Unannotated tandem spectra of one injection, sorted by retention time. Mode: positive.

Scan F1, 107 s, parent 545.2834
119.083 219
127.088 50
140.071 67
141.074 54
155.082 46
169.135 51
171.120 65
181.096 80
186.086 44
195.077 58
196.076 67
199.108 76
203.105 73
212.104 91
215.140 999
216.143 74
230.113 872
231.113 70
253.073 73
285.101 76
287.140 48
298.184 123
314.127 51
316.189 331
331.159 191
332.157 61
467.209 53
498.510 48

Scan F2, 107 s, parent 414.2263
115.084 67
116.069 93
130.054 103
143.116 124
144.061 70
144.114 63
147.074 438
171.152 110
189.089 63
190.045 72
196.050 84
213.123 480
214.126 135
215.133 70
226.052 76
227.098 185
228.078 93
230.166 63
236.099 95
244.132 999
245.123 63
270.081 84
272.075 76
272.159 63
278.005 63
286.130 76
351.055 67
359.139 70

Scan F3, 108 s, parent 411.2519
70.064 90
126.120 87
130.044 142
147.073 174
157.136 125
162.056 84
171.156 103
172.152 87
184.152 73
197.131 84
213.123 999
214.130 101
221.096 73
227.102 90
233.092 87
235.111 84
244.130 852
245.113 201
246.115 125
249.074 79
263.201 109
264.091 95
273.096 93
274.023 103
296.092 117
307.676 98
309.097 76
352.167 84

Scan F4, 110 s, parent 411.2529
70.067 48
115.091 54
116.067 51
130.054 150
136.076 48
143.118 135
147.072 200
151.130 52
171.150 89
178.112 52
181.136 54
185.174 45
198.126 45
199.141 115
201.115 51
213.122 999
214.128 158
217.058 45
227.100 75
235.121 95
236.040 46
244.127 898
292.113 61
296.162 45
300.086 57
324.135 63
347.161 54
407.151 58

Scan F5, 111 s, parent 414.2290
70.063 45
84.040 26
86.094 61
101.070 18
110.066 18
111.091 15
115.086 27
116.069 39
130.051 80
143.117 110
147.076 356
148.078 41
171.150 35
198.119 23
200.059 15
202.120 15
213.124 356
214.127 45
215.127 16
216.138 15
226.115 20
227.103 117
228.106 20
244.130 999
245.131 112
267.281 16
321.136 15
347.101 16

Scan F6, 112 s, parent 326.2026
70.062 116
72.076 78
86.094 78
110.073 73
111.091 62
116.071 130
140.019 69
146.103 83
151.021 71
154.115 78
166.037 59
172.037 62
174.019 69
181.085 76
183.151 230
185.161 123
190.036 92
199.139 102
209.094 71
212.137 73
213.121 999
214.129 298
215.140 59
229.164 92
230.162 111
232.149 66
298.113 64
314.093 62

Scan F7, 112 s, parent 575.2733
120.081 494
130.051 114
159.076 103
181.068 103
198.129 117
211.078 112
216.098 187
217.127 742
226.119 285
227.107 212
234.110 360
245.130 318
246.132 187
248.923 120
261.121 126
298.069 126
310.106 103
314.127 109
323.172 123
324.193 114
331.160 469
332.166 223
380.151 106
411.677 98
428.209 999
429.217 352
430.221 120
496.121 106

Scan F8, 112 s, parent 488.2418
70.068 113
102.052 156
120.077 246
125.070 141
130.054 94
147.083 96
157.056 113
175.063 83
181.099 124
182.044 248
195.103 124
197.117 137
215.135 81
217.135 394
218.134 195
222.092 81
226.124 94
229.152 755
243.132 126
244.131 638
245.124 208
247.106 83
259.091 88
262.136 92
324.140 92
341.180 999
342.178 270
373.172 167

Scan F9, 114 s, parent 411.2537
70.063 30
86.092 14
100.040 16
116.070 91
127.088 14
144.068 14
147.082 33
171.149 139
197.068 12
199.139 15
213.123 999
214.124 148
215.133 14
233.092 14
244.135 25
250.141 14
261.126 15
262.137 12
276.116 14
280.102 16
281.224 14
305.699 12
309.130 13
324.686 17
329.158 14
349.707 14
352.681 19
397.676 19

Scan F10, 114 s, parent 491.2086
70.062 52
101.024 60
120.081 120
125.065 33
129.064 31
147.067 47
154.055 71
164.034 60
171.075 139
181.061 72
182.044 548
183.052 31
183.148 99
197.131 49
199.073 35
217.135 96
221.061 76
227.102 30
229.155 999
230.160 97
244.127 230
245.129 39
246.043 139
246.132 31
249.126 28
263.067 164
341.182 170
476.207 27

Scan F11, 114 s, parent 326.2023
70.067 93
86.092 154
87.100 59
99.086 65
102.052 68
116.073 160
141.100 59
156.075 76
172.045 70
177.101 61
181.093 74
183.150 216
185.165 110
190.031 85
199.105 59
211.145 65
212.118 61
213.122 999
214.130 125
217.101 68
222.117 76
224.062 66
229.157 241
234.066 65
241.140 78
254.088 63
255.023 57
298.168 91

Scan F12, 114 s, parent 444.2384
70.065 90
84.043 37
86.095 60
110.070 55
115.084 47
147.077 207
159.084 38
167.077 40
169.134 45
173.126 350
185.163 67
197.131 61
213.092 77
223.033 37
227.102 288
230.111 86
231.095 71
233.102 46
239.036 55
244.130 999
244.308 40
245.115 139
261.116 56
262.126 62
288.085 39
302.110 43
308.044 37
318.673 43

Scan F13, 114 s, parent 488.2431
102.059 89
120.081 284
127.088 82
154.050 230
171.073 148
181.092 97
182.044 459
183.144 125
205.067 73
215.137 139
216.082 63
217.134 329
218.138 68
223.071 113
227.104 89
229.154 999
230.164 120
244.131 747
245.125 225
246.043 129
263.076 127
268.121 82
324.170 64
326.112 66
336.137 68
341.181 599
370.215 79
392.178 86

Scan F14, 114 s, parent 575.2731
87.094 128
120.078 155
168.125 119
169.126 107
173.137 119
187.104 204
189.132 107
198.125 177
200.059 113
216.097 271
217.129 783
218.139 195
226.118 551
234.110 158
244.132 125
245.133 585
257.125 171
300.119 113
307.172 131
314.126 174
323.168 146
324.166 155
331.161 469
351.162 143
428.210 999
429.213 497
455.217 119
478.505 116

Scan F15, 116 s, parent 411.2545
70.062 44
72.078 27
116.069 102
171.149 104
199.143 17
213.124 999
214.124 66
215.129 11

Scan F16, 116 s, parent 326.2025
70.064 103
84.040 69
86.093 103
116.072 230
125.077 48
129.101 62
139.071 60
140.080 55
149.069 57
153.988 45
154.067 69
161.084 46
183.145 206
185.156 51
191.039 48
193.045 76
198.099 62
209.094 76
213.123 999
214.126 136
217.077 58
227.126 50
229.148 216
255.166 45
264.122 48
272.085 51
274.076 46
275.164 50

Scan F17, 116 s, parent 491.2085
120.082 512
125.063 130
126.070 123
149.022 119
156.071 119
166.048 119
168.059 123
171.072 112
182.044 417
183.149 182
199.078 168
203.100 126
210.201 112
217.127 319
218.132 245
229.151 558
244.128 999
245.128 529
263.077 123
270.165 123
289.088 123
310.163 123
317.071 144
341.184 543
342.174 189
343.182 284
370.136 140
421.107 133

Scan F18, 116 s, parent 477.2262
71.068 54
74.057 87
86.098 48
124.038 58
136.021 52
150.054 179
151.061 204
155.086 51
157.097 150
168.066 184
169.068 54
181.094 56
183.123 87
185.095 73
201.088 58
214.053 392
215.132 52
217.111 140
229.153 999
230.156 155
234.115 51
245.082 80
249.090 164
267.124 51
269.097 61
331.173 50
398.859 59
459.170 51

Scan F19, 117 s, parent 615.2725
85.084 28
129.102 202
150.059 99
187.104 31
195.115 83
205.099 53
209.088 54
215.133 32
222.124 94
240.135 115
247.111 999
248.112 144
249.108 91
258.107 43
268.116 39
278.149 27
286.141 33
333.155 27
334.161 37
340.175 28
351.167 79
352.168 44
358.137 80
369.170 154
370.180 53
376.156 28
466.231 65
615.280 74

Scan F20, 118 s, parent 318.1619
70.063 91
84.077 333
85.084 134
120.079 250
125.075 136
129.105 78
135.091 59
142.177 58
147.112 188
153.102 258
154.104 70
173.123 62
181.095 198
199.112 80
203.119 185
209.110 62
217.129 87
218.129 55
226.148 99
227.120 559
228.103 83
244.166 177
245.144 69
255.111 290
282.158 61
283.157 76
300.170 999
301.171 383

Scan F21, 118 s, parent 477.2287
69.025 67
70.064 119
71.068 52
84.040 63
104.050 57
111.058 81
124.038 86
150.052 153
151.062 312
157.097 259
168.063 228
183.149 101
185.083 49
187.105 118
200.050 57
210.121 57
214.052 387
221.096 69
229.153 999
230.160 153
237.119 98
249.092 155
255.136 52
263.070 54
282.155 54
312.182 57
378.122 118
379.136 112

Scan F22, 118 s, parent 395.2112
70.061 141
86.089 84
98.055 112
110.073 999
155.090 568
156.091 164
169.093 89
178.136 121
196.085 121
205.105 82
217.118 501
221.101 193
233.099 117
235.121 156
248.113 169
249.101 151
261.127 84
266.127 902
267.122 134
306.123 99
314.175 253
320.200 99
327.691 109
335.188 104
345.165 196
346.153 82
361.244 126
363.184 126

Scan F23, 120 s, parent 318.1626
70.065 107
84.079 152
120.079 240
125.069 249
126.074 47
130.065 112
135.091 55
136.070 59
147.113 62
148.087 78
153.101 147
160.078 98
181.096 281
182.088 49
199.123 53
201.106 66
203.121 63
215.109 74
217.135 85
227.120 416
228.113 71
244.164 286
255.113 181
282.161 62
283.141 119
300.169 999
301.172 261
314.975 48

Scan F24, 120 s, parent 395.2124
70.063 111
86.095 100
110.072 863
155.093 589
156.096 60
168.100 79
176.083 78
181.096 68
208.102 59
209.091 75
217.119 404
220.117 65
221.103 83
226.127 71
235.118 107
249.100 418
266.125 999
267.128 100
276.166 67
300.148 71
302.166 62
314.168 170
322.174 142
328.146 92
339.201 103
345.166 192
348.198 63
363.183 100

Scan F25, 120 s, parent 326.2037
70.063 120
72.080 52
86.095 176
91.052 25
98.061 72
116.071 429
117.079 30
157.136 25
172.043 47
180.109 32
183.152 83
185.087 26
185.167 336
191.031 34
195.105 25
198.126 25
211.139 43
212.109 37
213.124 999
214.126 71
215.133 42
224.999 27
229.153 101
231.063 28
232.178 25
243.111 25
268.136 28
274.731 25

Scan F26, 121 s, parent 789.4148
110.070 72
130.044 74
183.149 72
215.142 88
217.121 209
226.118 78
229.114 136
230.066 68
244.113 96
248.115 68
249.097 136
250.131 76
252.161 64
266.123 542
267.124 70
314.172 999
315.174 138
330.188 68
363.173 74
414.216 80
437.150 76
476.260 415
524.309 110
525.314 68
560.237 72
634.356 68
635.320 86
789.426 130

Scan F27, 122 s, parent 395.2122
70.064 238
110.071 999
111.076 120
124.977 110
155.092 848
156.099 110
181.085 167
183.142 126
187.148 167
217.121 720
218.122 118
235.117 110
238.129 293
244.169 137
249.095 851
250.101 120
251.154 110
266.129 999
267.130 153
296.157 148
301.141 164
313.167 112
314.167 148
327.144 148
328.132 192
345.165 241
348.207 112
363.173 205

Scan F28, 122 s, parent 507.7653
70.066 171
110.070 150
155.094 259
159.092 106
180.111 86
181.100 106
197.127 92
208.109 168
217.119 999
232.130 117
235.114 176
237.116 188
249.100 91
266.123 251
286.150 98
300.143 115
314.170 772
315.178 128
318.153 98
327.156 87
328.691 124
345.164 268
346.158 150
363.180 290
446.213 144
473.215 262
474.210 372
475.211 93

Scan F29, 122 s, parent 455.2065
70.063 173
102.055 127
126.056 73
129.065 85
151.068 67
164.083 69
167.082 71
169.129 81
171.113 65
183.151 77
197.129 67
211.148 71
213.095 106
215.138 999
216.139 148
217.142 81
226.116 177
237.168 75
241.076 127
245.126 162
275.143 65
278.228 75
292.129 81
296.158 81
304.186 77
325.192 69
331.185 87
397.231 73

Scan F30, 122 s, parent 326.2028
70.064 257
72.077 64
84.046 46
86.093 108
116.073 143
124.038 43
169.135 48
170.040 43
172.042 87
180.049 43
181.098 46
182.099 51
183.149 999
184.157 48
185.164 52
207.095 69
208.109 179
209.085 84
211.143 49
213.122 277
214.134 71
215.136 178
229.153 254
276.168 127
294.044 45
294.187 49
308.201 45
321.191 56

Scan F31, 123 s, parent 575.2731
70.062 344
120.082 190
197.131 145
198.128 168
199.105 112
215.139 279
216.145 124
217.131 994
218.131 178
226.122 161
229.157 157
230.115 999
231.116 248
234.105 140
241.080 143
243.137 349
244.129 201
245.129 459
246.136 201
249.094 208
259.071 138
295.156 122
314.139 159
315.190 108
330.180 110
331.158 447
428.212 695
429.227 178

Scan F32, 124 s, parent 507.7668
70.060 115
110.071 282
155.093 280
191.085 114
208.106 160
209.099 95
213.127 124
217.120 999
218.123 119
235.120 137
237.117 101
246.128 155
249.102 92
266.123 387
296.158 114
314.170 925
315.176 105
328.180 136
328.692 130
345.168 391
346.153 226
347.160 94
362.183 92
363.178 447
473.223 142
474.211 508
475.207 94
491.232 156

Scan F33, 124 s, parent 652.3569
181.101 49
195.112 33
198.126 22
208.106 131
209.096 44
211.143 46
217.118 208
226.121 114
227.117 24
276.173 77
296.163 36
297.171 22
303.193 26
314.171 999
315.174 185
316.182 23
321.192 47
322.180 117
323.173 30
339.205 240
340.201 66
391.233 43
419.231 52
427.256 67
436.255 23
634.355 108
635.354 30
652.360 36

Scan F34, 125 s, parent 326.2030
70.067 216
83.061 81
86.092 124
97.073 107
116.067 112
120.081 71
169.131 117
176.068 88
180.111 128
181.100 178
183.148 714
185.161 219
197.097 78
207.098 119
208.110 102
210.100 81
213.125 171
215.141 430
229.153 999
230.168 90
233.131 81
255.105 86
268.073 76
276.175 174
280.135 74
294.110 83
321.195 200
322.180 274

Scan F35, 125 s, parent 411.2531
70.062 43
84.046 40
101.070 53
110.073 47
116.067 105
118.980 48
124.074 63
156.076 43
168.084 45
171.150 106
172.149 50
213.124 999
214.125 95
215.137 159
222.106 51
244.153 51
245.112 51
249.114 56
252.111 42
253.124 87
267.104 47
273.148 42
299.182 50
302.133 61
312.682 51
314.127 53
325.135 42
341.189 50

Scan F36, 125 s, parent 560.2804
70.064 17
86.092 57
112.075 17
167.077 25
169.097 54
171.078 18
199.109 40
203.103 356
204.099 26
211.145 40
217.118 999
218.122 96
226.119 17
231.097 548
232.101 85
244.125 29
245.122 75
262.123 20
296.136 18
298.179 23
309.131 17
315.167 23
326.164 20
328.193 19
330.201 102
345.183 27
403.046 21
502.660 23

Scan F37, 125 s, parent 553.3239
85.048 27
147.075 209
167.079 45
169.127 61
183.147 149
184.120 26
194.109 22
197.130 33
201.123 82
209.158 24
211.145 332
212.102 189
213.090 23
217.114 25
227.105 71
229.161 38
230.119 50
239.037 25
244.130 999
245.131 110
286.173 24
310.215 35
327.162 89
340.142 27
343.221 28
440.244 49
502.302 26
553.332 70

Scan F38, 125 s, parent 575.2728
86.095 61
102.052 66
120.083 149
126.059 61
136.073 72
147.080 59
195.111 72
201.125 79
211.141 65
215.103 116
216.104 79
217.131 418
226.118 177
229.148 87
234.110 94
244.130 341
245.130 306
246.121 77
292.080 70
292.189 68
313.156 81
331.154 457
343.126 68
350.211 105
410.200 77
428.214 999
429.221 87
462.235 66

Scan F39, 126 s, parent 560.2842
70.064 45
86.092 44
101.067 15
102.052 31
140.070 55
158.083 33
159.077 16
168.070 36
169.096 24
185.089 70
199.109 22
203.102 461
204.106 19
211.145 33
213.096 19
217.119 999
218.121 170
219.124 16
231.099 617
232.100 64
244.129 15
245.112 53
310.143 14
316.179 16
327.168 15
330.201 37
331.210 15
344.180 15

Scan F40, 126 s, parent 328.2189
70.063 240
72.080 61
86.094 81
98.055 37
116.071 120
120.052 32
155.121 38
159.044 37
169.132 84
170.081 41
172.040 31
180.049 36
181.108 51
183.151 97
197.131 79
208.101 40
209.098 71
211.145 32
212.146 31
213.126 62
215.137 161
229.154 999
230.157 149
240.181 37
276.168 42
321.193 40
322.181 49
326.112 33

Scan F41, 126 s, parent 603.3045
126.053 36
136.075 56
147.074 109
169.136 86
197.126 178
214.100 29
227.103 64
229.150 32
230.110 46
233.127 78
244.130 999
245.133 242
248.094 30
261.123 87
299.182 37
314.179 39
326.180 40
327.165 40
342.188 32
360.195 61
361.198 32
379.682 29
389.180 34
390.158 34
407.190 119
457.242 34
504.242 32
603.298 65

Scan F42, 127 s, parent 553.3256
70.062 28
116.064 17
139.086 14
147.075 135
167.079 36
169.135 35
171.074 26
183.150 122
184.114 38
196.059 16
197.125 21
201.124 73
208.109 20
211.144 219
212.103 195
213.095 25
227.107 48
229.151 30
230.122 19
244.130 999
245.133 108
309.151 13
310.211 63
327.168 86
343.198 41
440.245 15
441.296 14
553.328 29

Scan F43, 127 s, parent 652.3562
167.118 58
180.113 68
198.126 41
208.108 128
209.099 45
211.145 107
217.117 301
226.119 105
239.076 42
276.171 87
296.165 61
314.173 999
315.178 123
316.175 42
321.196 130
322.182 101
323.184 45
328.225 56
339.207 188
340.207 58
345.690 46
419.227 52
427.248 71
436.262 76
442.229 44
634.353 237
635.359 34
652.365 63

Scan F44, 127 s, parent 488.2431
98.099 80
120.081 166
135.086 91
147.072 91
149.022 101
154.051 83
156.099 96
197.098 88
203.104 91
209.112 75
213.122 78
215.137 83
217.135 469
218.142 96
227.111 88
229.148 80
230.114 153
233.131 171
238.111 83
244.128 999
245.125 285
275.136 80
277.113 83
298.102 78
341.181 406
342.185 150
376.169 85
459.157 85

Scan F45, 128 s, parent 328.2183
70.062 185
86.092 200
114.081 66
161.076 55
169.140 58
172.048 56
173.045 51
174.069 60
183.145 146
185.163 109
190.028 51
199.105 51
209.103 50
211.145 55
213.126 93
215.139 999
216.143 90
229.156 989
230.151 64
231.159 51
234.056 51
235.121 82
256.104 72
277.159 53
286.076 60
287.134 56
321.190 56
323.184 55

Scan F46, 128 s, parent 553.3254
86.092 13
98.055 18
130.052 13
147.077 81
148.082 10
169.128 13
183.150 178
184.151 12
197.129 36
211.144 199
212.139 29
213.121 11
226.117 18
227.097 41
229.155 27
244.130 999
245.131 90
246.135 16
310.209 74
311.212 29
343.192 35
440.250 19
553.327 32

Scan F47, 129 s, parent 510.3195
70.061 96
71.068 55
72.079 64
116.073 91
135.093 60
169.126 64
171.147 175
181.094 57
183.139 67
191.086 64
197.122 82
199.141 202
201.120 55
213.123 999
214.125 67
217.120 208
266.130 134
287.123 61
305.755 64
314.172 94
339.208 55
343.170 60
363.181 57
364.177 55
378.106 63
415.208 57
447.202 57
495.781 67

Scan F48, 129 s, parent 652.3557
86.095 81
207.100 89
208.109 234
211.148 84
212.128 52
213.121 81
217.116 715
218.123 76
226.117 79
227.115 67
266.146 53
276.172 82
296.153 67
314.169 999
315.177 79
321.190 82
322.174 145
332.276 60
332.660 84
339.202 327
350.208 60
356.149 53
436.250 89
501.660 69
536.745 60
562.354 55
563.216 53
634.356 166

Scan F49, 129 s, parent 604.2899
72.082 118
110.066 128
116.071 295
136.074 275
169.128 288
183.149 183
197.130 350
201.106 141
213.125 216
227.105 999
229.127 249
230.118 265
233.127 567
244.125 636
245.121 442
261.127 639
272.285 147
291.133 206
326.178 472
342.187 124
356.655 131
360.192 613
361.194 197
461.237 170
489.230 701
490.223 236
492.196 128
516.545 144

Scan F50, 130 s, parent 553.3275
70.064 22
86.094 14
130.049 17
147.076 123
169.134 19
183.150 126
184.153 13
197.129 20
211.145 236
212.148 27
227.104 45
244.131 999
245.132 91
292.201 25
310.212 38
343.201 22
440.248 16
553.336 31

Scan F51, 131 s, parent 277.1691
70.062 772
72.082 88
83.067 80
84.044 485
86.094 428
97.073 82
98.061 461
101.070 84
126.055 102
130.048 356
137.071 145
147.075 246
148.077 82
153.137 119
165.134 123
169.134 657
181.137 229
183.149 999
184.152 133
197.131 510
209.094 78
211.141 708
212.142 121
225.094 82
227.103 233
228.105 102
244.129 567
264.204 119

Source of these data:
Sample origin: Pseudomonas aeruginosa
Instrument: microTOF LC
Strain: PA14
Genotype: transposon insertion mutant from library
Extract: ethyl acetate/methanol
Dataset: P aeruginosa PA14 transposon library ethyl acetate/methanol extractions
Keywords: proteomics
Repository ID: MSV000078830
